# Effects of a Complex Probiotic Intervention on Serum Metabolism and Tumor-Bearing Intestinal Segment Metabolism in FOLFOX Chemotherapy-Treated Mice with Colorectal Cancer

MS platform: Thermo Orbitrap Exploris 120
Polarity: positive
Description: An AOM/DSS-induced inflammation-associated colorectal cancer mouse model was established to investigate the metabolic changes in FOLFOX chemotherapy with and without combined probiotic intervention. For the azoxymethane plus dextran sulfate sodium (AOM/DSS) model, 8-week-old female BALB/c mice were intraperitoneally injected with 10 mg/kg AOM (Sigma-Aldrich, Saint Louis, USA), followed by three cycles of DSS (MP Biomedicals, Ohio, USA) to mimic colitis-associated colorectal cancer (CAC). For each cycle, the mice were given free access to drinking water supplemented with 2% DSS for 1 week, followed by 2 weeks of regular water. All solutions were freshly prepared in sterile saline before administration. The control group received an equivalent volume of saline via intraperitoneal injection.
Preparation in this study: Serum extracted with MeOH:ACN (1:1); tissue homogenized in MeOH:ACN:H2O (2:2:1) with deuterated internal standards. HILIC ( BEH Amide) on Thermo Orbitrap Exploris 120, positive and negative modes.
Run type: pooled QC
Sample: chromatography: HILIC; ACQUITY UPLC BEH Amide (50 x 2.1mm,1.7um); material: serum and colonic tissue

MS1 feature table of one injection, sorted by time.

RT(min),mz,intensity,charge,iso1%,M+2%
3.39,853.793,3.0e5,-,-,-
3.39,780.801,2.7e5,-,-,-
3.39,712.871,2.4e5,-,-,-
3.39,672.853,2.4e5,-,-,-
3.40,247.004,6.1e5,-,-,-
3.40,375.958,5.4e5,-,-,-
3.40,966.796,2.7e5,-,-,-
3.40,457.962,2.4e5,-,-,-
3.41,203.139,1.1e6,-,-,-
3.41,250.892,6.9e5,-,-,-
3.41,800.811,6.4e5,-,-,-
3.41,1136.740,3.3e5,-,-,-
3.41,612.832,3.1e5,-,-,-
3.42,319.895,8.1e5,-,-,-
3.42,290.884,6.5e5,-,-,-
3.42,356.856,4.6e5,-,-,-
3.44,234.108,5.7e5,-,-,-
3.44,260.196,4.1e5,-,-,-
3.44,359.888,3.5e5,-,-,-
3.45,144.102,2.2e6,1,7,-
3.45,204.123,1.2e6,-,-,-
3.45,132.070,7.2e5,-,-,-
3.45,437.896,7.2e5,-,-,-
3.45,132.082,6.8e5,-,-,-
3.45,160.133,6.7e5,-,-,-
3.45,539.915,3.1e5,-,-,-
3.45,583.879,2.9e5,-,-,-
3.45,667.861,2.8e5,-,-,-
3.45,645.878,2.7e5,-,-,-
3.45,519.899,2.6e5,-,-,-
3.45,561.897,2.5e5,-,-,-
3.45,477.914,2.5e5,-,-,-
3.46,331.932,1.9e6,-,-,-
3.46,187.108,1.8e6,-,-,-
3.46,265.960,1.6e6,-,-,-
3.46,288.203,1.5e6,-,-,-
3.46,129.066,1.4e6,-,-,-
3.46,116.082,1.2e6,-,-,-
3.46,307.970,9.7e5,-,-,-
3.46,274.187,9.5e5,-,-,-
